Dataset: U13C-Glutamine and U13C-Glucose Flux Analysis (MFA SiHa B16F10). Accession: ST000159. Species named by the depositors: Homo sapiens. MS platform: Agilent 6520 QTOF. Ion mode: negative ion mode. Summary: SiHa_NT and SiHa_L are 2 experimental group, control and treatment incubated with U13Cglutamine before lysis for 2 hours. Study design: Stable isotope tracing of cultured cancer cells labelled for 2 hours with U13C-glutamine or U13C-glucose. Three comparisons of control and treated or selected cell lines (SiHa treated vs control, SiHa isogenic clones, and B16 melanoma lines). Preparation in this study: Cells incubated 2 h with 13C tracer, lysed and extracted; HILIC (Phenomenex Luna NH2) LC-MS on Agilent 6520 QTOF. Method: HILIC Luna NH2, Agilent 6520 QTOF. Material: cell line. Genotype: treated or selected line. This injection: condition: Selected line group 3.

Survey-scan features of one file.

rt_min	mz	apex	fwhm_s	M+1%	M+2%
17.17	334.862	2.5e3	18	-	-
17.17	526.742	1.5e3	26	-	-
17.17	150.940	1.2e3	14	-	-
17.17	512.776	1.2e3	19	-	-
17.17	548.727	1.2e3	9	-	-
17.19	408.803	3.4e3	30	-	-
17.19	474.826	1.2e3	11	-	-
17.21	430.796	1.8e3	14	-	-
17.21	504.766	1.5e3	14	-	-
17.21	554.123	1.2e3	19	-	-
17.22	178.973	1.7e3	10	-	-
17.24	310.828	3.4e3	33	-	-
17.24	346.846	2.2e3	38	-	-
17.24	134.929	2.2e3	41	-	-
17.24	348.838	2.1e3	80	-	-
17.26	230.912	3.0e3	50	-	-
17.26	290.878	2.9e3	34	-	-
17.26	412.818	2.4e3	17	-	-
17.26	132.030	1.4e3	9	-	-
17.27	275.093	2.8e3	8	23	-
17.27	410.810	2.3e3	17	-	-
17.27	384.803	1.4e3	25	-	-
17.27	394.834	1.3e3	10	-	-
17.27	118.950	1.2e3	13	-	-
17.29	332.848	2.9e3	14	-	-
17.29	195.031	2.0e3	21	-	-
17.29	430.801	1.5e3	26	-	-
17.31	289.068	1.7e3	5	-	-
17.31	286.911	1.7e3	17	-	-
17.32	367.067	3.7e3	20	-	-
17.32	212.906	3.4e3	29	-	-
17.32	328.835	2.0e3	47	-	-
17.32	271.094	1.7e3	14	-	-
17.32	388.804	1.7e3	17	-	-
17.32	466.778	1.3e3	4	-	-
17.32	178.976	1.2e3	8	-	-
17.34	388.798	1.8e3	13	-	-
17.36	159.893	1.6e3	15	-	-
17.36	368.070	1.5e3	18	-	-
17.36	272.095	1.4e3	7	-	-
17.36	216.876	1.3e3	11	-	-
17.37	351.855	1.8e3	12	-	-
17.37	406.808	1.8e3	44	-	-
17.37	386.797	1.3e3	75	-	-
17.39	250.863	2.0e3	16	-	-
17.41	400.007	2.4e3	11	-	-
17.41	256.889	2.2e3	14	-	-
17.41	405.020	1.2e3	17	41	-
17.42	308.833	2.5e3	13	-	-
17.42	363.054	1.5e3	14	-	-
17.46	263.011	2.4e3	14	-	-
17.47	257.923	1.2e3	25	-	-
17.49	332.852	2.2e3	12	-	-
17.49	250.868	1.4e3	10	-	-
17.51	146.030	1.4e3	16	-	-
17.52	192.953	3.3e3	157	-	-
17.52	253.021	2.3e3	22	-	-
17.54	177.039	2.2e3	31	-	-
17.54	354.846	1.2e3	20	-	-
17.56	134.973	1.8e3	208	-	-
17.56	344.033	1.5e3	122	-	-
17.57	384.996	2.3e3	20	-	-
17.57	370.844	1.6e3	6	-	-
17.59	196.994	2.1e3	51	-	-
17.59	369.025	1.6e3	19	-	-
17.61	352.058	2.8e3	20	-	-
17.62	146.032	1.4e3	7	-	-
17.64	271.098	1.6e3	23	-	-
17.66	310.895	3.5e3	42	-	-
17.66	192.070	1.7e3	44	-	-
17.67	249.021	1.8e3	10	-	-
17.67	252.858	1.4e3	10	-	-
17.69	254.884	2.5e3	22	-	-
17.69	449.289	1.2e3	31	45	-
17.71	196.914	1.9e3	8	-	-
17.71	285.099	1.7e3	73	-	-
17.71	294.879	1.6e3	8	-	-
17.71	208.074	1.2e3	8	-	-
17.72	204.914	3.2e3	97	-	-
17.72	337.898	1.5e3	33	-	-
17.72	358.802	1.3e3	68	-	-
17.72	261.129	1.2e3	9	-	-
17.74	685.201	3.2e3	23	46	-
17.74	94.982	3.1e3	207	-	-
17.74	186.974	1.8e3	31	-	-
17.76	270.931	4.5e3	58	-	-
17.76	369.590	1.4e3	17	-	-
17.77	276.861	1.8e3	34	-	-
17.77	140.939	1.3e3	89	-	-
17.77	291.101	1.1e3	13	-	-
17.79	254.887	2.3e3	4	-	-
17.79	370.843	1.8e3	8	-	-
17.79	422.089	1.5e3	20	-	-
17.79	312.986	1.2e3	5	-	-
17.82	271.880	1.7e3	44	-	-
17.82	350.845	1.5e3	31	-	-
17.82	146.030	1.4e3	68	-	-
17.84	333.941	3.2e3	20	-	-
17.84	196.912	2.2e3	14	-	-
17.84	186.975	2.0e3	19	-	-
